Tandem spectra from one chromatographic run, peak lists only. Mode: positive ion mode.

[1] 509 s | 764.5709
764.570 100
579.532 10
102.129 8
306.276 3
663.435 2
663.467 2
361.276 1
369.350 1
101.110 1
59.062 1
644.599 1

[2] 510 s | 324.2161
149.024 100
279.159 90
205.089 43
101.059 18
198.130 12
84.086 8
307.249 8
88.117 4

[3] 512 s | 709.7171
709.711 100
664.452 24
88.112 18
604.596 15
552.337 10
608.396 8
496.262 7
431.251 6
622.607 6
663.448 6
692.655 5
608.422 3
649.529 3
59.062 2
674.607 2
674.669 2
495.252 2
416.368 2
622.622 2
369.345 1
495.269 1

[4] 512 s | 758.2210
758.220 100
281.051 19
503.106 15
429.089 10
341.018 9
415.035 7
355.069 6
221.084 4
147.065 2
207.032 2
326.968 2
267.001 1
295.102 1
741.203 1
475.008 1

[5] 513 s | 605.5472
605.550 100
236.239 4
279.115 3
587.607 3
549.251 3
265.271 2
335.178 2
264.273 2
121.100 2
237.241 2
265.253 2
587.579 2
569.528 1
223.050 1
254.252 1
321.680 1
321.346 1
335.160 1
95.089 1
215.139 1
271.205 1
343.089 1

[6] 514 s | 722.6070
369.349 100
687.574 14
663.454 14
59.063 13
705.530 7
705.478 7
319.227 7
705.459 6
607.574 6
301.220 6
669.570 6
705.666 5
551.298 4
161.132 4
607.388 4
631.615 3
175.148 3

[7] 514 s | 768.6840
768.687 100
88.114 16
184.073 13
627.542 9
727.365 8
369.347 7
389.297 6
282.281 6
709.519 5
666.513 5
644.474 5
686.555 4
370.360 4
361.281 4
332.294 4
578.501 4
389.310 3
750.688 3
282.296 3
389.285 2
341.303 2
750.546 1
686.440 1
670.664 1
579.543 1
121.021 1

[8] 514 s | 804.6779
804.678 100
413.266 20
414.268 16
184.072 9
703.561 5
744.473 3
744.543 3
719.577 3
745.491 2
621.483 1
744.509 1
621.525 1
787.621 1
769.658 1
575.489 1
787.706 1
744.634 1
577.527 1
301.137 1
490.292 1
369.346 1
124.998 1
142.133 1
549.481 1

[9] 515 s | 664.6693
608.389 100
552.330 60
664.669 53
496.266 52
646.638 32
495.265 17
551.329 14
440.206 13
607.384 9
629.547 9
439.200 8
279.286 6
383.138 4
59.063 4
646.548 4
278.283 4
495.288 3
280.295 3
646.698 3
628.667 3
370.355 2
327.078 2
629.622 2

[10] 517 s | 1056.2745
1056.276 100
371.101 16
355.069 13
445.118 10
429.088 7
341.018 4
281.050 3
519.134 3
267.001 2
503.104 1
297.082 1
223.061 1

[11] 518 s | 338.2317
59.062 100
60.081 40
60.065 21
321.300 17
256.257 14
321.317 7
303.301 7
194.982 3

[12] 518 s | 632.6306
632.634 100
614.615 15
266.285 11
441.274 4
268.297 1
284.291 1
366.374 1
284.277 1
583.353 1

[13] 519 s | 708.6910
708.686 100
663.441 67
607.387 32
663.486 14
551.314 13
439.197 13
551.343 13
495.272 11
691.503 10
673.651 10
88.113 9
607.418 8
691.565 8
691.465 6
673.564 6
59.064 6
495.237 5
631.554 5
387.372 5
433.328 4
691.649 4
381.365 4
667.365 4
607.611 4
549.489 3
495.260 3
387.345 3
691.602 3
607.438 2
123.119 2

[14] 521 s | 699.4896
370.354 100
369.351 72
699.491 41
664.571 22
601.522 6
646.556 5
579.536 4
550.468 4
368.343 4
295.221 4
682.567 3
367.332 3
219.212 3
243.208 3
646.579 2
296.226 2
161.133 2
257.226 2
147.117 2
582.492 2

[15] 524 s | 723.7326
663.449 100
370.354 98
369.350 71
723.726 63
607.396 20
551.327 19
706.493 18
495.266 14
88.114 13
688.570 8
301.218 8
59.063 8
664.458 6
618.621 6
706.570 5
338.237 5
320.221 5
688.595 4
161.134 4
319.230 4
147.116 4
187.146 3
439.200 3
579.532 3
552.325 3
302.217 3
706.674 3
688.549 3
203.182 3
287.274 3
636.615 3
355.182 2
337.240 2
149.132 2
687.558 2
258.238 2

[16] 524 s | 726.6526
685.427 100
369.333 21
523.462 19
709.597 17
88.111 15
691.622 14
370.352 10
357.200 10
358.218 9
467.413 9
371.373 9
709.634 5
310.305 5
685.479 5
323.250 3
59.060 3

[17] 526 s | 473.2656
473.261 100
413.271 11
59.061 10
413.259 9
59.068 4

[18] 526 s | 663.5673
607.387 100
551.327 80
495.262 77
645.630 25
439.198 19
383.140 8
369.358 4
645.554 3
262.252 3
327.080 3
627.636 3
263.254 3
549.468 2

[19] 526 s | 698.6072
369.350 100
698.602 53
663.569 12
370.354 11
371.358 8
681.571 5
645.567 5
295.224 3
681.593 2
161.132 2
147.117 2

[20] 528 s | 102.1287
102.128 100
60.047 78
60.083 25
58.068 4
74.098 2

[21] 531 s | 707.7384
707.728 100
690.704 68
524.470 63
672.597 49
369.348 32
369.361 29
429.245 29
317.119 21
689.601 19
468.415 15
647.553 6
59.063 4

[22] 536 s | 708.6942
708.693 100
411.345 19
435.344 17
575.501 14
59.063 8
409.331 6
603.533 4
632.626 3
663.454 2
437.361 2
549.481 2
463.376 2
521.456 2
491.408 1
547.472 1
650.643 1
607.389 1
407.314 1
263.235 1
551.331 1
519.436 1
439.381 1
691.580 1
264.266 1
493.425 1
673.605 1
706.440 1
495.271 1

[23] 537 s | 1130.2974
1130.292 100
371.100 14
355.070 10
445.119 9
429.090 6
341.018 3
281.052 3
519.135 2
503.105 2
267.000 1
297.082 1
415.036 1

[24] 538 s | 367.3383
88.113 100
89.116 39
367.337 19
322.317 2

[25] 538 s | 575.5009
575.501 100
279.157 54
280.162 50
149.023 41
205.085 27
150.024 14
206.087 14
206.110 4
297.201 3
95.085 2
296.183 2

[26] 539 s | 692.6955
414.266 100
692.695 78
413.264 62
301.139 31
302.143 18
657.576 14
675.658 8
59.064 4
657.657 4
339.293 3
577.525 2
601.514 2

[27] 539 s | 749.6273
749.628 100
59.064 9
632.628 6
709.369 5
88.112 2
369.361 1

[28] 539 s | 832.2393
832.236 100
355.069 30
281.050 11
429.086 6
503.103 6
221.083 6
341.016 4
415.033 4
577.125 3
266.998 2
815.209 1
207.031 1
295.101 1
147.065 1
400.982 1
326.962 1
489.053 1
829.575 1
369.121 1

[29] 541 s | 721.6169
59.063 100
397.274 83
88.113 69
369.348 35
370.350 31
686.609 27
451.212 22
704.697 20
580.549 17
580.528 15
634.639 12
719.207 11
576.502 10

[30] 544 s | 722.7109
722.711 100
425.358 14
59.064 13
369.354 10
463.380 7
423.349 7
575.498 6
705.492 5
561.493 5
477.391 4
505.427 3
449.355 3
519.436 3
437.364 3
663.455 3
589.527 3
491.417 3
533.440 2
547.464 2
687.632 2
533.461 2
671.587 2
479.408 2
607.559 2
521.445 2
705.666 2
705.468 2
687.603 2
663.424 2
291.239 2
423.369 1
646.639 1
397.271 1
673.623 1
435.356 1
102.126 1

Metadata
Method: positive mode QTOF
Run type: pooled QC
Study: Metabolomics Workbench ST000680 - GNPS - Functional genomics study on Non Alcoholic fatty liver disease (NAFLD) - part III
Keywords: Metabolomics Workbench, ST000680, MS analysis
